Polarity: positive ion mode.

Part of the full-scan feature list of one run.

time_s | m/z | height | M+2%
897 | 965.510 | 6.2e1 | -
897 | 981.497 | 3.8e1 | -
897 | 659.234 | 1.3e2 | -
897 | 505.234 | 1.0e2 | -
897 | 925.482 | 4.4e1 | -
897 | 989.026 | 3.8e1 | -
897 | 336.319 | 3.8e1 | -
898 | 623.708 | 1.2e2 | -
898 | 513.241 | 1.1e2 | -
898 | 951.562 | 1.1e2 | -
898 | 505.238 | 9.7e1 | -
898 | 514.242 | 7.1e1 | -
898 | 960.551 | 5.4e1 | -
898 | 464.205 | 3.6e1 | -
898 | 679.189 | 7.9e1 | -
898 | 862.499 | 5.2e1 | -
899 | 933.556 | 1.2e2 | -
899 | 1279.504 | 7.6e1 | -
899 | 1289.514 | 5.7e1 | -
899 | 117.961 | 5.1e1 | -
899 | 598.421 | 5.1e1 | -
899 | 920.493 | 4.3e1 | -
899 | 702.255 | 8.1e1 | -
899 | 755.489 | 7.4e1 | -
899 | 1291.519 | 6.5e1 | -
899 | 692.448 | 5.6e1 | -
899 | 965.500 | 5.1e1 | -
899 | 665.268 | 4.8e1 | -
899 | 776.428 | 4.4e1 | -
900 | 609.269 | 1.4e2 | -
900 | 721.273 | 1.3e2 | 23
900 | 683.270 | 1.1e2 | -
900 | 1255.517 | 9.5e1 | -
900 | 715.250 | 8.5e1 | -
900 | 894.487 | 7.4e1 | -
900 | 335.256 | 6.3e1 | -
900 | 828.534 | 5.2e1 | -
900 | 569.414 | 4.4e1 | -
900 | 740.297 | 4.3e1 | -
900 | 1272.533 | 4.1e1 | -
